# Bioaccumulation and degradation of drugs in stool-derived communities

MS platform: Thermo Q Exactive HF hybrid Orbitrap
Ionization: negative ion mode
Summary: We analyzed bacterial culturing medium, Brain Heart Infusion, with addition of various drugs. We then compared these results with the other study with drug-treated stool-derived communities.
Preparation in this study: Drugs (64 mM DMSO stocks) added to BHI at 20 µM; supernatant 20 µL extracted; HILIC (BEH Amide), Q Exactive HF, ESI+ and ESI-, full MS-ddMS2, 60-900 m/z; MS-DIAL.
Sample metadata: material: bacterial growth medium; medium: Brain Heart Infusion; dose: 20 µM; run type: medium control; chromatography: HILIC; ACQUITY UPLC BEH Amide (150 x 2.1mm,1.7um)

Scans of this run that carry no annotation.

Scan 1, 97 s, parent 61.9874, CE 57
	peak 61.987 I=1000

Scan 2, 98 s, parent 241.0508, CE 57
	peak 58.029 I=39
	peak 70.029 I=81
	peak 82.029 I=409
	peak 84.044 I=45
	peak 104.933 I=22
	peak 111.032 I=42
	peak 112.039 I=132
	peak 114.092 I=29
	peak 127.051 I=51
	peak 130.087 I=99
	peak 141.103 I=264
	peak 168.089 I=27
	peak 169.134 I=43
	peak 197.108 I=32
	peak 197.129 I=1000

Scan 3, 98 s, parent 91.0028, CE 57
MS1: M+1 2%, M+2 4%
	peak 58.576 I=798
	peak 71.959 I=980
	peak 81.002 I=1000

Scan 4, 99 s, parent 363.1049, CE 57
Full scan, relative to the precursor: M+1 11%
	peak 59.013 I=287
	peak 61.344 I=49
	peak 119.034 I=1000
	peak 152.327 I=44
	peak 218.729 I=46
	peak 242.599 I=50
	peak 243.061 I=65
	peak 295.409 I=49
	peak 349.457 I=54

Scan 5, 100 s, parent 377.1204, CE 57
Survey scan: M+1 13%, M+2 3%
	peak 53.611 I=49
	peak 71.013 I=108
	peak 76.176 I=54
	peak 101.157 I=49
	peak 103.800 I=54
	peak 133.050 I=1000
	peak 145.601 I=61

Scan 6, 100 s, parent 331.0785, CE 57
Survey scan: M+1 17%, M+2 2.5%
	peak 57.917 I=31
	peak 86.086 I=32
	peak 87.008 I=1000
	peak 243.063 I=66

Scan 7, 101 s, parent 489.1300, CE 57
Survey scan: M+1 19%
	peak 62.079 I=396
	peak 150.182 I=415
	peak 153.040 I=367
	peak 210.249 I=415
	peak 245.060 I=1000
	peak 261.750 I=391
	peak 393.317 I=431

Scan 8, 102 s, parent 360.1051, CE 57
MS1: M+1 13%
	peak 63.561 I=46
	peak 116.034 I=1000
	peak 128.105 I=44
	peak 160.591 I=51
	peak 182.329 I=50
	peak 256.360 I=49
	peak 331.739 I=51

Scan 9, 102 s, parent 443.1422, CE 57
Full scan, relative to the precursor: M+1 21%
	peak 71.988 I=100
	peak 115.914 I=87
	peak 148.074 I=87
	peak 182.216 I=100
	peak 199.072 I=1000
	peak 339.830 I=94

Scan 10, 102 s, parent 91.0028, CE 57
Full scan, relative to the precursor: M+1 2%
	peak 72.607 I=823
	peak 86.881 I=957
	peak 87.237 I=1000

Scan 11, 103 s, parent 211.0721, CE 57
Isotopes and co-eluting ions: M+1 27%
	peak 80.964 I=24
	peak 82.960 I=19
	peak 138.055 I=17
	peak 149.072 I=31
	peak 167.082 I=799
	peak 167.118 I=17
	peak 191.103 I=16
	peak 211.072 I=1000

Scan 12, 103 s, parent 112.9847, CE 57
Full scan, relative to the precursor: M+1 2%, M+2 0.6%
	peak 68.995 I=1000
	peak 112.985 I=45

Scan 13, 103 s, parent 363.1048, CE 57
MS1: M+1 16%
	peak 54.073 I=127
	peak 59.013 I=408
	peak 99.925 I=119
	peak 119.034 I=1000

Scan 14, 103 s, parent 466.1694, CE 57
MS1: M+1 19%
	peak 52.339 I=108
	peak 53.296 I=109
	peak 54.113 I=112
	peak 80.166 I=103
	peak 91.574 I=117
	peak 93.596 I=113
	peak 93.634 I=103
	peak 106.532 I=111
	peak 125.211 I=111
	peak 155.082 I=287
	peak 199.073 I=1000
	peak 286.245 I=128

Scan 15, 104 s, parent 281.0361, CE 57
	peak 57.977 I=296
	peak 73.106 I=258
	peak 80.987 I=301
	peak 107.887 I=251
	peak 114.053 I=284
	peak 119.097 I=255
	peak 213.090 I=311
	peak 223.198 I=307
	peak 243.062 I=1000

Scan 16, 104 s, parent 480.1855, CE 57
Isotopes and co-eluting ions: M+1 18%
	peak 169.097 I=294
	peak 213.088 I=1000
	peak 328.871 I=174
	peak 402.473 I=181

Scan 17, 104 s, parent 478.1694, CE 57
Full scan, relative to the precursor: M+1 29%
	peak 64.608 I=104
	peak 67.300 I=122
	peak 68.760 I=116
	peak 79.144 I=118
	peak 93.140 I=113
	peak 146.389 I=131
	peak 167.082 I=337
	peak 211.072 I=1000
	peak 409.905 I=124

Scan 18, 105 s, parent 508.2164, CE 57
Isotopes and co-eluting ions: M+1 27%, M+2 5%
	peak 142.157 I=350
	peak 145.044 I=375
	peak 241.119 I=1000
	peak 264.329 I=363
	peak 289.168 I=372
	peak 483.948 I=394
	peak 490.533 I=333

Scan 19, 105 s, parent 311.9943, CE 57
	peak 59.871 I=46
	peak 106.289 I=46
	peak 107.036 I=108
	peak 134.046 I=1000
	peak 266.090 I=57

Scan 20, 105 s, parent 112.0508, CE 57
	peak 66.635 I=19
	peak 70.700 I=22
	peak 73.850 I=20
	peak 77.989 I=18
	peak 82.371 I=17
	peak 88.255 I=22
	peak 102.872 I=18
	peak 112.051 I=1000

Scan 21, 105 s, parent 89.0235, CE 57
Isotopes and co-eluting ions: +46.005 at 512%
	peak 50.963 I=125
	peak 89.024 I=1000

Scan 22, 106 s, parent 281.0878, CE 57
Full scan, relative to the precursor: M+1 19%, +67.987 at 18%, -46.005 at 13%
	peak 59.014 I=535
	peak 80.964 I=799
	peak 88.104 I=498
	peak 88.963 I=582
	peak 213.088 I=578
	peak 235.082 I=1000
	peak 243.062 I=925

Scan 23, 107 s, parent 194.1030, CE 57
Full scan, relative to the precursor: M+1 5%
	peak 56.570 I=778
	peak 58.131 I=643
	peak 78.339 I=748
	peak 108.445 I=690
	peak 120.296 I=770
	peak 141.849 I=708
	peak 150.055 I=1000
	peak 166.419 I=733

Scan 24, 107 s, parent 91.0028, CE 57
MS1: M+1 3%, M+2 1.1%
	peak 74.387 I=1000
	peak 86.580 I=924

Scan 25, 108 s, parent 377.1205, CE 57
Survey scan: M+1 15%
	peak 85.919 I=132
	peak 133.050 I=1000

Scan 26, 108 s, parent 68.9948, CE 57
	peak 66.558 I=59
	peak 68.995 I=1000

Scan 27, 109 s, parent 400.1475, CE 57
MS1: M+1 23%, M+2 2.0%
	peak 86.369 I=357
	peak 93.298 I=312
	peak 111.389 I=397
	peak 124.903 I=267
	peak 133.050 I=1000
	peak 151.936 I=279
	peak 302.567 I=440

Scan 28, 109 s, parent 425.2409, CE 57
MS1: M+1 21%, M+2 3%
	peak 52.976 I=325
	peak 69.100 I=387
	peak 72.030 I=407
	peak 247.909 I=435
	peak 425.240 I=1000

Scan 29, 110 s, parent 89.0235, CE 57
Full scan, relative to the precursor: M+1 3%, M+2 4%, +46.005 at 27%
	peak 71.160 I=128
	peak 89.024 I=1000

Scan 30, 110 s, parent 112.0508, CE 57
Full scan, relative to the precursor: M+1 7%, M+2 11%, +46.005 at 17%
	peak 67.029 I=472
	peak 67.898 I=187
	peak 80.050 I=199
	peak 100.874 I=203
	peak 112.051 I=1000
